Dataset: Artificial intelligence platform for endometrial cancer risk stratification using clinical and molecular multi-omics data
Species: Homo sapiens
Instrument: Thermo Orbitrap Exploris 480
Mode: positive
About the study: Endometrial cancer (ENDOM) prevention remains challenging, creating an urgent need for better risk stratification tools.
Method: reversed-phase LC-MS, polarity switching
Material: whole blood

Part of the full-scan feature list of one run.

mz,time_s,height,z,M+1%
583.255,544,1.4e6,-,-
778.552,544,1.2e6,-,-
427.357,544,8.8e5,-,-
570.457,544,8.5e5,-,-
666.463,544,8.3e5,-,-
287.237,544,8.1e5,-,-
132.144,544,7.9e5,-,-
441.240,544,6.6e5,-,-
725.529,545,2.0e6,-,-
504.306,545,2.0e6,-,-
282.279,546,5.6e6,1,15
449.362,546,2.7e6,-,-
598.489,546,2.6e6,-,-
73.076,546,2.0e6,-,-
576.402,546,1.4e6,-,-
413.341,546,9.7e5,-,-
474.365,546,7.9e5,-,-
605.308,546,1.6e6,1,42
508.340,546,1.1e6,-,-
363.289,546,1.0e6,-,-
347.315,547,3.7e6,-,-
369.297,547,1.9e6,-,-
364.342,547,1.7e6,-,-
726.532,547,7.9e5,-,-
111.081,547,5.7e5,-,-
226.180,548,5.7e6,1,12
229.180,548,5.6e6,1,14
271.227,548,4.8e6,1,22
109.101,548,4.6e6,-,-
173.133,548,2.4e6,-,-
191.143,548,2.0e6,-,-
210.185,548,1.7e6,-,-
103.125,548,1.3e6,-,-
424.282,548,1.1e6,-,-
135.117,548,9.1e5,-,-
151.148,548,8.3e5,-,-
105.070,548,8.0e5,-,-
147.117,548,7.9e5,-,-
183.174,548,6.7e5,-,-
81.070,548,4.7e6,-,-
250.178,548,3.4e6,-,-
408.308,548,3.2e6,1,27
270.243,548,3.0e6,-,-
209.154,548,2.7e6,-,-
554.462,548,2.0e6,1,40
91.054,548,1.5e6,-,-
83.086,548,1.5e6,-,-
208.170,548,1.3e6,-,-
221.222,548,1.3e6,-,-
149.132,548,1.1e6,-,-
133.101,548,1.1e6,-,-
119.085,548,1.1e6,-,-
346.009,548,1.1e6,-,-
577.407,548,1.0e6,-,-
97.101,548,9.7e5,-,-
368.316,548,9.7e5,-,-
107.086,548,9.3e5,-,-
93.070,548,8.8e5,-,-
450.365,548,8.3e5,-,-
79.054,548,8.0e5,-,-
97.065,548,7.4e5,-,-
421.367,548,7.2e5,-,-
587.428,548,6.1e5,-,-
129.091,548,6.1e5,-,-
513.429,548,6.0e5,-,-
406.292,548,5.7e5,-,-
134.144,548,5.2e5,-,-
584.262,549,5.2e6,-,-
337.274,549,3.8e6,1,24
517.388,549,3.8e6,1,32
135.084,549,3.8e6,-,-
403.357,549,3.5e6,-,-
263.237,549,3.3e6,1,20
417.240,549,3.3e6,-,-
447.347,549,2.5e6,1,29
463.340,549,2.5e6,-,-
520.408,549,2.5e6,-,-
295.227,549,2.4e6,-,-
583.254,549,2.3e6,-,-
457.232,549,2.1e6,-,-
518.322,549,2.0e6,-,-
266.173,549,1.9e6,-,-
495.405,549,1.7e6,-,-
411.300,549,1.7e6,-,-
559.396,549,1.5e6,-,-
465.357,549,1.5e6,-,-
499.378,549,1.2e6,-,-
362.303,549,1.2e6,-,-
459.383,549,1.0e6,-,-
275.270,549,9.9e5,-,-
293.211,549,9.4e5,-,-
445.331,549,9.2e5,-,-
457.367,549,8.9e5,-,-
405.336,549,8.1e5,-,-
293.248,549,7.7e5,-,-
455.352,549,7.3e5,-,-
481.350,549,6.8e5,-,-
431.388,549,6.8e5,-,-
557.381,549,6.7e5,-,-
405.300,549,5.7e5,-,-
98.984,549,5.0e5,-,-
291.232,549,4.7e5,-,-
151.112,549,4.7e5,-,-
573.451,550,6.4e6,1,45
732.553,550,5.8e6,1,48
782.569,550,4.8e6,1,53
780.551,550,4.6e6,1,52
535.398,550,4.0e6,-,-
475.378,550,3.8e6,1,31
792.590,550,3.4e6,1,76
520.340,550,3.4e6,1,34
325.211,550,3.4e6,-,-
591.462,550,3.2e6,1,38
491.373,550,2.8e6,1,29
613.444,550,2.7e6,1,54
84.286,550,2.6e6,-,-
493.389,550,2.6e6,1,33
473.362,550,2.1e6,-,-
541.386,550,1.9e6,-,-
467.372,550,1.8e6,1,41
389.341,550,1.8e6,1,27
808.584,550,1.8e6,1,53
806.566,550,1.8e6,1,58
489.355,550,1.7e6,1,37
281.248,550,1.7e6,-,-
431.352,550,1.6e6,1,29
533.382,550,1.6e6,-,-
401.341,550,1.6e6,-,-
515.371,550,1.5e6,-,-
487.340,550,1.5e6,-,-
543.402,550,1.5e6,1,45
377.341,550,1.5e6,-,-
429.336,550,1.5e6,-,-
419.352,550,1.4e6,-,-
245.227,550,1.4e6,-,-
84.397,550,1.2e6,-,-
582.424,550,1.2e6,-,-
510.355,550,1.2e6,-,-
482.359,550,1.1e6,-,-
617.180,550,1.1e6,-,-
461.361,550,1.1e6,-,-
87.177,550,1.0e6,-,-
746.605,550,9.8e5,-,-
816.622,550,9.5e5,-,-
513.355,550,9.5e5,-,-
483.383,550,9.3e5,-,-
499.411,550,9.2e5,-,-
788.557,550,7.9e5,-,-
480.345,550,7.7e5,-,-
608.488,550,7.6e5,-,-
607.456,550,6.7e5,-,-
221.154,550,6.7e5,-,-
421.331,550,6.3e5,-,-
461.324,550,6.1e5,-,-
319.263,550,5.5e5,-,-
375.326,550,5.2e5,-,-
393.300,550,5.1e5,-,-
411.325,550,5.0e5,-,-
256.227,550,3.2e6,-,-
649.515,550,3.1e6,1,32
116.143,550,2.3e6,-,-
530.358,550,1.5e6,1,47
455.372,550,1.5e6,-,-
277.285,550,1.4e6,-,-
419.315,550,1.1e6,-,-
536.431,550,1.0e6,-,-
525.426,550,9.7e5,-,-
387.325,550,8.2e5,-,-
395.352,550,8.0e5,-,-
341.185,550,8.0e5,-,-
289.285,550,7.1e5,-,-
635.486,550,6.3e5,-,-
819.609,550,5.7e5,-,-
126.128,550,5.2e5,-,-
426.358,550,4.9e5,-,-
117.102,551,2.0e6,-,-
565.403,551,1.3e6,-,-
132.145,551,1.1e6,-,-
626.522,551,5.3e5,-,-
132.132,552,1.2e6,-,-
132.131,552,9.8e5,-,-
123.117,552,8.8e5,-,-
302.020,552,4.3e5,-,-
226.180,552,5.9e6,-,-
198.185,552,4.2e6,-,-
181.159,552,3.5e6,-,-
245.175,552,3.4e6,-,-
163.148,552,3.1e6,-,-
534.391,552,1.8e6,-,-
287.222,552,1.4e6,-,-
165.164,552,1.0e6,-,-
227.164,552,8.9e5,-,-
121.101,552,8.9e5,-,-
560.368,553,8.9e5,-,-
114.091,553,5.8e5,-,-
142.123,553,4.7e5,-,-
417.372,554,7.2e5,-,-
834.600,555,3.5e6,1,53
443.352,555,9.3e5,-,-
665.509,555,5.9e5,-,-
